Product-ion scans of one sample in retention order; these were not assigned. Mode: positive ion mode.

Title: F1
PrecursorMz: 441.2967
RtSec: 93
mzs: [102.1258, 111.0711, 129.0997, 132.9855, 133.0568, 158.9639, 169.1566, 185.0787, 197.0722, 211.1081, 228.1193, 230.1137, 270.1962, 271.1599, 301.2106, 305.0840, 315.1571, 316.1589, 352.6888, 397.3967, 408.1571, 441.2982]
intensities: [17, 14, 19, 22, 13, 14, 13, 57, 12, 12, 13, 114, 11, 22, 12, 18, 104, 20, 15, 13, 12, 1000]

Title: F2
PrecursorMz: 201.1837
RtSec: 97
mzs: [95.0830, 95.9718, 96.9342, 97.9667, 100.9642, 103.0525, 113.9615, 115.0515, 115.9779, 117.0536, 118.0636, 118.9417, 126.0881, 127.0846, 128.9377, 130.0619, 130.9411, 139.9610, 141.9579, 151.1224, 155.0776, 188.0676]
intensities: [51, 68, 48, 1000, 68, 47, 171, 38, 44, 34, 93, 35, 40, 87, 55, 36, 36, 38, 122, 33, 88, 68]

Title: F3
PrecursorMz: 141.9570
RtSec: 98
mzs: [97.9695, 98.0457, 98.9557, 100.0077, 100.9416, 102.0415, 112.0853, 114.0370, 115.0539, 116.0506, 117.0565, 118.0618, 118.9392, 120.0445, 127.0515, 128.0235, 128.0460, 128.0623, 129.0458, 135.0907, 140.0570]
intensities: [84, 182, 421, 89, 126, 187, 294, 140, 790, 187, 1000, 150, 220, 182, 332, 93, 285, 51, 262, 117, 229]

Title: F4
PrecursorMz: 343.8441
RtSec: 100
mzs: [98.0596, 110.0694, 120.0791, 125.0686, 129.1001, 130.0655, 132.0797, 147.0446, 153.0647, 155.0808, 184.1083, 185.0787, 189.1015, 217.1331, 244.1642, 248.1463, 266.1646, 282.1419, 284.1372, 288.1565, 305.1501, 328.1358]
intensities: [108, 1000, 76, 87, 189, 186, 71, 68, 155, 229, 70, 108, 68, 87, 141, 101, 69, 85, 176, 87, 77, 87]

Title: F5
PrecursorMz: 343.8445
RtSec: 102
mzs: [95.0846, 102.1240, 110.0694, 125.0680, 130.0641, 130.0861, 141.0700, 147.0777, 153.0643, 155.0827, 155.1032, 175.0974, 215.1295, 224.0001, 235.1326, 244.1652, 284.1397, 285.1393, 288.1492, 326.0651, 326.1601, 330.1111]
intensities: [101, 64, 1000, 109, 128, 64, 76, 94, 213, 198, 123, 72, 63, 68, 82, 277, 145, 67, 63, 65, 64, 64]

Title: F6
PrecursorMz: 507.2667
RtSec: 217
mzs: [110.0696, 111.0724, 115.0844, 120.0786, 129.1005, 147.1114, 181.1357, 217.1319, 226.1544, 230.1152, 244.1295, 244.1640, 245.1303, 245.1687, 266.1599, 320.1684, 371.6894, 377.1923, 395.2039, 434.7096, 488.2858, 507.2654]
intensities: [1000, 67, 67, 60, 308, 150, 59, 77, 146, 57, 181, 713, 57, 119, 139, 82, 72, 98, 73, 58, 59, 948]

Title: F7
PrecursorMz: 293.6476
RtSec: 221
mzs: [98.0584, 103.0527, 110.0693, 111.0751, 113.0783, 115.0533, 115.0835, 120.0787, 125.0700, 127.0814, 129.1010, 132.0801, 136.0750, 146.0612, 153.1027, 156.0723, 159.0911, 169.0744, 170.0589, 173.0965, 235.1202, 255.1106]
intensities: [127, 291, 639, 141, 111, 112, 180, 1000, 121, 118, 473, 134, 454, 148, 129, 150, 221, 171, 245, 139, 152, 152]

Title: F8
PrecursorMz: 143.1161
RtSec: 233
mzs: [95.0481, 99.9526, 100.9059, 100.9294, 101.0356, 101.9491, 105.0551, 108.9570, 111.0452, 112.0854, 115.0561, 116.0610, 117.0551, 118.0651, 120.0765, 121.0468, 126.9617, 127.0518, 128.0466, 129.0417, 130.0471, 131.9697]
intensities: [168, 257, 212, 179, 240, 235, 240, 129, 341, 179, 184, 145, 687, 207, 262, 246, 235, 251, 1000, 324, 196, 168]

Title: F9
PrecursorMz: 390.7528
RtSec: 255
mzs: [120.0790, 129.1013, 130.0489, 147.0751, 169.1329, 181.1335, 183.1491, 185.1653, 197.1284, 197.1652, 211.1446, 226.1191, 227.1026, 244.1289, 245.1311, 310.2122, 331.6724, 332.1729, 341.2536, 372.1883, 381.2064, 381.7079]
intensities: [67, 144, 103, 342, 78, 51, 73, 84, 80, 86, 74, 57, 116, 1000, 138, 57, 311, 93, 129, 53, 317, 140]

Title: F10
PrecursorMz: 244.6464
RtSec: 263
mzs: [98.0583, 103.0521, 112.0851, 115.0851, 120.0792, 121.0826, 126.1011, 130.0639, 131.0481, 132.0787, 146.0588, 148.0752, 153.0648, 154.0724, 155.0756, 159.0917, 170.0604, 172.1117, 188.0703, 217.1338, 225.1715, 242.1972]
intensities: [131, 46, 76, 69, 979, 77, 93, 167, 41, 55, 80, 61, 76, 1000, 78, 103, 67, 113, 133, 207, 39, 46]

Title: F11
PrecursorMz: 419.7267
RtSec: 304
mzs: [116.0691, 120.0786, 133.0593, 149.0219, 155.0807, 183.1490, 213.0866, 217.1330, 218.1364, 230.1134, 231.1153, 240.1692, 245.1283, 252.1336, 337.2227, 338.2268, 365.2180, 366.2214, 399.2014, 400.2070]
intensities: [45, 36, 60, 42, 133, 91, 126, 119, 25, 1000, 72, 40, 82, 98, 231, 46, 245, 41, 114, 30]

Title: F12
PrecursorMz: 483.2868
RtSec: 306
mzs: [183.1490, 211.1442, 215.1386, 216.1417, 308.1959, 316.1856, 316.6910, 367.2159, 376.2205, 409.2436, 415.7430, 417.7387, 418.2393, 421.2811, 424.7476, 474.2817, 474.7820, 483.2879]
intensities: [78, 122, 1000, 111, 52, 78, 27, 32, 33, 32, 24, 61, 20, 26, 28, 83, 40, 57]

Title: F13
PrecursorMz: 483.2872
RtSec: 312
mzs: [183.1487, 211.1437, 215.1387, 216.1420, 308.1960, 316.1866, 316.6909, 317.1906, 367.2166, 376.2213, 409.2457, 415.7416, 417.7394, 418.2426, 421.2807, 424.7470, 474.2803, 474.7824, 483.2871]
intensities: [90, 123, 1000, 120, 43, 95, 23, 21, 27, 31, 28, 21, 56, 24, 27, 25, 80, 42, 64]

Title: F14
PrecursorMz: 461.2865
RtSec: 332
mzs: [110.0694, 111.0715, 116.0686, 120.0794, 129.1009, 138.0646, 169.1330, 178.1330, 183.1490, 197.1283, 206.1288, 211.1437, 212.1028, 217.1346, 223.1549, 224.1586, 229.1545, 244.1299, 251.1501, 252.1517, 263.1377, 461.2847]
intensities: [1000, 56, 173, 125, 66, 84, 67, 232, 99, 91, 55, 84, 86, 52, 775, 83, 156, 75, 645, 75, 49, 154]

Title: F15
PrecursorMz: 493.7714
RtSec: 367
mzs: [116.0692, 136.0742, 155.0805, 171.1483, 183.1484, 185.1647, 217.1328, 229.1539, 235.1444, 236.1457, 244.1280, 245.1290, 263.1383, 337.2240, 360.1923, 362.7052, 365.2176, 379.6983, 383.2290, 399.2023, 436.2378, 480.2830]
intensities: [1000, 163, 71, 45, 65, 46, 81, 212, 240, 38, 37, 47, 188, 139, 84, 43, 126, 71, 40, 113, 36, 76]

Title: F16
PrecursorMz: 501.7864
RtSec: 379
mzs: [120.0789, 136.0744, 155.0804, 185.1646, 213.1594, 214.1627, 217.1333, 229.1544, 230.1577, 233.1286, 245.1282, 261.1232, 286.1758, 376.2231, 383.2289, 384.2320, 395.7120, 399.2019, 408.1919, 436.2394, 473.2766, 501.7872]
intensities: [50, 285, 98, 409, 461, 52, 129, 1000, 116, 47, 151, 69, 193, 141, 709, 139, 75, 165, 75, 69, 67, 181]

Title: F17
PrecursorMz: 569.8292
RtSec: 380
mzs: [120.0799, 136.0740, 183.1496, 185.1650, 199.1438, 213.1592, 215.1395, 229.1542, 230.1137, 231.1153, 244.1296, 245.1127, 246.1157, 303.1691, 312.2277, 337.2231, 342.2401, 344.1809, 358.1984, 365.2167, 383.2296, 455.2667]
intensities: [94, 69, 80, 156, 73, 223, 140, 443, 1000, 139, 69, 673, 108, 138, 104, 77, 94, 74, 102, 143, 71, 74]

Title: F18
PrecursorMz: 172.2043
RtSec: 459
mzs: [98.9586, 99.1157, 99.9460, 103.0512, 109.0864, 112.9539, 113.9751, 114.0753, 114.0976, 114.9714, 116.0628, 118.9778, 126.9653, 128.0603, 128.0790, 129.0702, 130.0625, 145.1007, 148.9780, 157.0612, 169.0729, 172.2057]
intensities: [244, 250, 186, 218, 263, 423, 231, 250, 186, 154, 205, 147, 199, 244, 167, 237, 218, 154, 365, 167, 205, 1000]

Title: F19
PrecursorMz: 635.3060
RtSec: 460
mzs: [101.0592, 102.0657, 116.0690, 124.0787, 133.0841, 136.0750, 141.0216, 166.0914, 177.1153, 183.1506, 232.1309, 233.1284, 261.1223, 279.1314, 357.1802, 358.1832, 359.1871, 376.1858, 421.3078, 492.2488, 520.2464, 521.2482]
intensities: [29, 38, 372, 26, 124, 46, 25, 25, 26, 26, 67, 226, 145, 38, 1000, 193, 31, 87, 24, 55, 140, 31]

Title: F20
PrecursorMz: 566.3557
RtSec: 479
mzs: [102.0659, 109.0738, 124.0783, 129.1005, 131.0871, 133.0840, 146.0916, 147.1094, 153.1008, 177.1124, 182.1537, 221.1373, 227.1755, 228.1787, 230.1511, 293.2208, 311.2325, 356.2541, 357.2578, 358.2581, 420.2501, 566.3541]
intensities: [31, 44, 54, 59, 27, 122, 35, 29, 27, 65, 27, 25, 22, 21, 20, 38, 76, 1000, 201, 39, 39, 39]

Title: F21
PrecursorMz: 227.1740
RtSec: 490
mzs: [96.0785, 97.9672, 100.9283, 103.0513, 113.9371, 113.9609, 116.9681, 118.9406, 119.0461, 119.9500, 120.0523, 121.0626, 124.9664, 128.9470, 130.0933, 145.9294, 149.1075, 152.1416, 159.9291, 165.0533, 165.9719, 181.9512]
intensities: [358, 656, 285, 450, 285, 404, 391, 305, 411, 285, 344, 477, 550, 517, 305, 517, 305, 1000, 358, 603, 298, 305]

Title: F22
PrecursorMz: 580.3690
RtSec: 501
mzs: [101.0575, 101.0693, 102.0651, 109.0737, 124.0794, 129.1004, 130.0849, 131.0872, 133.0843, 146.0930, 147.1111, 153.0998, 168.1054, 177.1120, 230.1499, 311.2335, 356.2539, 357.2568, 370.2697, 371.2722, 434.2643, 580.3702]
intensities: [55, 66, 143, 90, 193, 80, 50, 80, 490, 114, 63, 56, 88, 225, 81, 81, 898, 238, 1000, 179, 97, 103]

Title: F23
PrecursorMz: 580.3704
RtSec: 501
mzs: [101.0687, 102.0658, 109.0734, 124.0799, 129.0992, 130.0843, 131.0868, 133.0845, 146.0926, 147.1114, 153.1008, 168.1071, 177.1121, 230.1501, 311.2318, 325.2471, 356.2542, 357.2560, 370.2698, 371.2732, 434.2689, 580.3727]
intensities: [55, 91, 34, 103, 46, 69, 56, 240, 73, 49, 39, 40, 120, 78, 31, 54, 817, 178, 1000, 224, 41, 156]

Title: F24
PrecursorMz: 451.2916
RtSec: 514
mzs: [101.0690, 102.0526, 102.0710, 123.1135, 127.1136, 150.0256, 182.1528, 196.1689, 227.1749, 228.1786, 229.1801, 241.1906, 242.1941, 243.2000, 255.1404, 283.2271, 434.2675]
intensities: [839, 43, 26, 24, 25, 21, 84, 96, 863, 139, 38, 1000, 168, 35, 20, 29, 23]

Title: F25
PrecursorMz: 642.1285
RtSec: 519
mzs: [101.0580, 102.0654, 103.0740, 109.0736, 116.0814, 124.0789, 129.0889, 131.0687, 131.0872, 133.0846, 134.0881, 146.0926, 147.0996, 153.1011, 160.1100, 168.1069, 175.1140, 177.1117, 180.1048, 191.1279, 197.1273, 221.1385]
intensities: [107, 300, 157, 205, 76, 276, 153, 61, 244, 1000, 104, 161, 167, 169, 65, 161, 80, 444, 63, 125, 81, 105]

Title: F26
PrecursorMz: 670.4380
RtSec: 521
mzs: [101.0585, 102.0653, 103.0740, 124.0790, 129.0902, 131.0869, 133.0849, 138.0953, 146.0926, 147.0998, 151.0865, 153.1007, 175.1144, 177.1111, 190.1205, 191.1270, 197.1279, 219.1420, 221.1386, 235.1522, 323.2063, 668.7679]
intensities: [137, 149, 146, 193, 227, 259, 1000, 142, 262, 149, 119, 243, 205, 483, 136, 253, 126, 118, 167, 149, 152, 112]

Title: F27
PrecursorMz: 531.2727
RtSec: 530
mzs: [102.0655, 103.0732, 109.0734, 111.0416, 118.0841, 119.0840, 120.0877, 124.0786, 131.0871, 133.0632, 133.0846, 135.0790, 146.0938, 147.0999, 153.1014, 177.1123, 191.1270, 263.1264, 531.2736]
intensities: [39, 24, 33, 22, 35, 1000, 98, 50, 34, 105, 116, 42, 29, 22, 23, 46, 22, 77, 25]

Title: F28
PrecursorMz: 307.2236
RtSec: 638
mzs: [95.0837, 101.0205, 106.0719, 107.0849, 117.0724, 123.1131, 135.1155, 156.9814, 163.0462, 164.9337, 166.1240, 167.1350, 170.0031, 197.1287, 207.0912, 209.8696, 212.1421, 221.1473, 232.2107, 271.8093, 275.1277, 307.2239]
intensities: [257, 148, 127, 180, 166, 180, 183, 155, 162, 120, 158, 144, 155, 144, 151, 134, 127, 130, 137, 130, 127, 1000]

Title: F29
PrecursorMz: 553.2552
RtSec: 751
mzs: [107.0828, 119.0586, 119.0840, 120.0870, 121.0919, 133.0644, 133.0847, 134.0663, 158.9644, 216.9234, 263.1288, 264.1310, 285.1072, 371.2253, 398.2060, 419.1805, 420.1820, 456.7419, 532.2762, 533.2817, 550.6286, 553.2548]
intensities: [13, 8, 314, 163, 8, 22, 11, 24, 9, 8, 38, 23, 9, 8, 10, 37, 15, 9, 23, 16, 17, 1000]

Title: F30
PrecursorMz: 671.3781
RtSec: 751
mzs: [98.0704, 112.0851, 119.0837, 133.0849, 141.1123, 142.1148, 263.1271, 267.1227, 323.1862, 397.1990, 531.2734, 532.2794, 535.4684, 601.3247]
intensities: [36, 216, 166, 47, 1000, 65, 25, 60, 51, 40, 120, 44, 24, 42]

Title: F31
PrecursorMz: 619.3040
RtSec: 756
mzs: [97.0981, 119.0844, 120.0837, 133.0638, 153.0968, 177.1128, 194.1129, 195.1162, 199.1683, 205.1058, 217.1061, 238.1292, 300.9126, 318.9190, 319.9178, 327.9130, 353.2588, 430.0318, 440.8446, 581.5480, 615.4066, 619.3062]
intensities: [32, 189, 89, 45, 51, 62, 29, 32, 44, 31, 30, 34, 83, 48, 32, 34, 31, 40, 34, 33, 33, 1000]

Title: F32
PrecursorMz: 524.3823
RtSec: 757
mzs: [95.0836, 239.2362, 240.1305, 240.2418, 313.2734, 314.2763, 327.2024, 357.7471, 358.2447, 358.7469, 359.2442, 359.7463, 360.2425, 360.7453, 361.2423, 387.2004, 403.2139, 405.2150, 407.2086, 479.2498, 481.2467, 522.5973]
intensities: [123, 438, 143, 82, 502, 94, 83, 165, 188, 95, 1000, 378, 393, 230, 103, 79, 83, 193, 83, 229, 81, 560]

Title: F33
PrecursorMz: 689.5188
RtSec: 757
mzs: [239.2362, 240.1293, 313.2733, 314.2766, 331.2837, 353.2658, 354.2692, 355.2718, 356.2749, 357.7463, 358.2449, 358.7462, 359.2443, 359.7458, 360.2430, 360.7441, 361.2426, 479.2505, 524.3832, 524.8857, 525.3817, 525.8826]
intensities: [94, 31, 110, 21, 46, 687, 1000, 646, 84, 26, 49, 21, 261, 113, 118, 53, 23, 38, 80, 49, 40, 26]

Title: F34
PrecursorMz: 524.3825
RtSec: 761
mzs: [107.9635, 118.0844, 129.9856, 133.0869, 171.0858, 177.1142, 239.2339, 240.1291, 301.2147, 313.2752, 327.1963, 353.2626, 354.2675, 359.2437, 359.7455, 360.2441, 360.7492, 361.2408, 388.2058, 477.1708, 487.1626, 522.5967]
intensities: [29, 34, 23, 55, 23, 25, 47, 59, 24, 24, 49, 56, 28, 136, 62, 23, 40, 28, 22, 47, 21, 1000]

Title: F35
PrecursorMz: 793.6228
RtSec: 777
mzs: [106.9471, 133.0849, 150.0889, 158.9653, 177.1134, 184.8879, 198.1359, 216.9207, 221.1744, 226.9505, 236.9822, 250.1759, 252.8793, 301.2087, 310.8377, 379.2809, 388.8517, 434.2092, 441.2999, 455.3131, 473.8337, 522.8643]
intensities: [227, 528, 204, 495, 213, 287, 269, 227, 1000, 912, 208, 273, 528, 347, 204, 301, 222, 227, 315, 361, 255, 208]

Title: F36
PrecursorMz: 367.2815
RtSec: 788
mzs: [95.0823, 99.1157, 110.1021, 129.9829, 132.1018, 148.9696, 151.1464, 155.9704, 162.9048, 162.9981, 184.8891, 195.9920, 203.1274, 229.0848, 250.7888, 252.8772, 255.0805, 257.0888, 259.9046, 266.2849, 285.0080, 367.2831]
intensities: [218, 146, 138, 149, 245, 195, 149, 215, 169, 180, 494, 149, 157, 138, 146, 249, 349, 184, 180, 176, 241, 1000]

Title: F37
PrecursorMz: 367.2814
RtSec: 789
mzs: [107.0693, 133.0856, 140.1037, 151.0940, 160.9889, 170.9636, 184.8877, 187.0027, 227.2028, 234.9996, 245.0360, 252.8785, 255.0858, 266.9973, 270.8462, 285.0081, 302.2137, 328.2936, 332.1721, 365.1367, 365.2254, 367.2809]
intensities: [157, 157, 122, 238, 136, 143, 360, 150, 157, 133, 133, 136, 224, 133, 133, 150, 133, 213, 133, 175, 129, 1000]

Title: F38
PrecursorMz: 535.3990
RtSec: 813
mzs: [102.0658, 103.0745, 115.0718, 128.9490, 129.9871, 133.0856, 140.0659, 145.0778, 158.9616, 175.9547, 177.1117, 184.8906, 197.9740, 226.9514, 243.9375, 265.9624, 270.2420, 293.1592, 337.8676, 475.3935, 532.3858, 533.4294]
intensities: [390, 394, 208, 208, 856, 835, 263, 292, 716, 263, 559, 216, 373, 606, 318, 1000, 458, 259, 208, 199, 500, 254]

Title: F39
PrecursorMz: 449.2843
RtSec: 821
mzs: [95.0463, 103.0718, 107.0827, 110.0677, 123.1166, 129.0702, 159.0805, 160.0915, 176.1137, 178.0623, 194.0183, 212.0513, 227.0687, 239.1472, 265.1406, 368.3475, 372.2274, 381.2974, 382.3007, 383.3084, 387.2499, 446.3026]
intensities: [36, 65, 35, 38, 32, 52, 55, 32, 35, 32, 62, 45, 50, 110, 37, 40, 35, 1000, 150, 99, 33, 39]

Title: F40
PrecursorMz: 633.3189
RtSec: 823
mzs: [117.0895, 119.0845, 120.0880, 129.9870, 133.0628, 158.9666, 205.0519, 220.1268, 226.9512, 236.1203, 309.2768, 311.2943, 359.0379, 362.9264, 381.2927, 580.3161, 612.3367, 617.3333, 629.4368, 630.4395, 631.4880, 633.3228]
intensities: [54, 406, 242, 93, 66, 101, 54, 60, 418, 60, 71, 76, 61, 166, 53, 53, 66, 50, 65, 74, 60, 1000]

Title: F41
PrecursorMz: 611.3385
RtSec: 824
mzs: [106.9484, 119.0844, 128.1038, 129.9852, 133.0840, 151.9453, 158.9622, 183.1769, 249.1571, 253.2242, 270.9798, 283.2638, 329.2303, 353.7560, 415.2543, 464.3035, 471.1726, 472.1855, 544.2117, 609.3381, 609.4124, 611.3385]
intensities: [61, 220, 50, 82, 98, 50, 82, 157, 79, 60, 46, 82, 131, 66, 61, 62, 68, 49, 94, 1000, 78, 50]

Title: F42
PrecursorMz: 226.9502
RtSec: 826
mzs: [96.9354, 97.9440, 98.9437, 103.9529, 111.9629, 114.9458, 116.9493, 116.9699, 117.9581, 118.9668, 121.0620, 124.9426, 125.9515, 126.9672, 127.9754, 134.0930, 137.9609, 141.9342, 155.9755, 156.9754, 165.0581, 178.9906]
intensities: [867, 495, 240, 260, 245, 1000, 204, 322, 342, 260, 179, 189, 194, 418, 230, 189, 648, 362, 275, 265, 326, 235]

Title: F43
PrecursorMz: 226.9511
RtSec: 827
mzs: [96.0770, 96.9355, 97.9432, 103.0503, 103.9528, 114.9459, 115.9518, 116.9718, 117.9755, 121.0624, 127.9753, 128.0609, 128.9308, 128.9622, 137.9634, 141.9338, 145.0767, 151.0732, 155.9738, 156.1217, 159.9462, 165.0546]
intensities: [198, 1000, 427, 167, 183, 614, 213, 401, 223, 269, 162, 198, 223, 162, 685, 254, 167, 249, 173, 162, 183, 167]

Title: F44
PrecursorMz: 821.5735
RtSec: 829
mzs: [98.0697, 111.0420, 112.0852, 113.0890, 119.0844, 120.0877, 133.0629, 141.1122, 142.1144, 146.0954, 158.9633, 226.9511, 413.3283, 545.3867, 588.4251, 679.4553, 680.4610, 681.4716, 682.4712, 722.4973, 723.5012]
intensities: [62, 36, 271, 31, 535, 50, 21, 1000, 59, 51, 28, 59, 24, 21, 36, 53, 24, 124, 63, 142, 71]

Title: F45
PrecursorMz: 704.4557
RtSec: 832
mzs: [111.0419, 119.0841, 120.0874, 121.0899, 129.9867, 135.0787, 158.9637, 226.9515, 362.9250, 414.3276, 419.1829, 430.9137, 682.4766, 683.4788, 704.4568]
intensities: [18, 395, 145, 22, 15, 17, 34, 137, 41, 13, 18, 18, 12, 38, 1000]

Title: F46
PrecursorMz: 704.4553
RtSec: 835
mzs: [111.0427, 112.0451, 119.0839, 120.0875, 121.0917, 129.0534, 135.0786, 226.9512, 569.3814, 683.4811, 704.4569]
intensities: [12, 11, 377, 154, 31, 23, 20, 44, 11, 40, 1000]

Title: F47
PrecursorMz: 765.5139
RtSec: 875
mzs: [98.0696, 112.0855, 113.0875, 119.0838, 120.0877, 133.0641, 135.0784, 141.1122, 142.1144, 226.9515, 357.2641, 362.9256, 532.3628, 623.3957, 625.4095, 626.4125, 666.4382, 667.4382]
intensities: [61, 305, 22, 449, 41, 28, 24, 1000, 55, 65, 25, 23, 20, 34, 136, 57, 132, 45]

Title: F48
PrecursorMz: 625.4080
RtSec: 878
mzs: [103.0746, 119.0838, 120.0877, 129.9850, 133.0849, 135.0021, 158.9642, 216.9226, 226.9499, 243.9435, 265.9633, 383.1400, 415.2536, 439.2031, 440.2091, 472.8994, 495.2661, 496.2650, 551.3273, 552.3280, 607.3906, 608.3997]
intensities: [54, 1000, 200, 76, 102, 56, 130, 139, 367, 51, 94, 49, 52, 114, 74, 54, 493, 94, 190, 213, 245, 179]

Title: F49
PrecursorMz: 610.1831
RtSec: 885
mzs: [147.0652, 149.0434, 158.9644, 221.0847, 222.0858, 226.9516, 239.0947, 240.0941, 265.9627, 266.9993, 281.0512, 282.0501, 285.0107, 299.0612, 300.0624, 355.0695, 356.0703, 357.0674, 400.9849, 415.0358, 418.9987, 610.1819]
intensities: [108, 144, 44, 361, 66, 65, 191, 48, 55, 221, 206, 49, 119, 94, 49, 1000, 219, 174, 83, 68, 44, 72]

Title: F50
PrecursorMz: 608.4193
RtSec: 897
mzs: [129.9867, 147.0640, 149.0429, 158.9640, 221.0829, 226.9500, 239.0921, 263.1620, 265.9630, 266.9981, 281.0524, 283.2621, 285.0070, 299.0620, 355.0691, 356.0679, 357.0701, 419.2543, 475.3197, 531.3810, 587.4401, 608.4196]
intensities: [61, 32, 27, 31, 29, 77, 26, 19, 70, 41, 41, 27, 20, 38, 132, 75, 23, 19, 53, 45, 50, 1000]

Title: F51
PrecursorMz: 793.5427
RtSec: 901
mzs: [98.0695, 111.0418, 112.0853, 119.0842, 133.0635, 141.1124, 142.1154, 146.0949, 239.2363, 385.2941, 426.3213, 517.3527, 518.3544, 519.3668, 560.3933, 651.4249, 652.4296, 653.4374, 665.4412, 694.4675, 695.4700, 735.4929]
intensities: [50, 30, 280, 316, 88, 1000, 67, 25, 62, 50, 27, 62, 23, 40, 51, 93, 34, 22, 42, 245, 100, 21]

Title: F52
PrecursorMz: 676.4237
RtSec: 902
mzs: [95.0831, 111.0419, 119.0840, 120.0878, 123.1155, 129.0526, 129.9864, 135.0792, 226.9520, 239.2368, 240.2405, 265.9619, 385.2954, 386.2982, 387.3000, 495.2664, 520.3706, 521.3736, 537.4869, 538.4905, 655.4496, 676.4263]
intensities: [23, 19, 167, 65, 13, 15, 19, 28, 39, 46, 53, 41, 20, 33, 27, 14, 18, 24, 72, 21, 23, 1000]

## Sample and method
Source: Photorhabdus
Acquired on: impact
Preparation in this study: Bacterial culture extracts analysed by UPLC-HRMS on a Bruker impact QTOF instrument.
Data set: Xenorhabdus Photorhabdus GoetheUni
Repository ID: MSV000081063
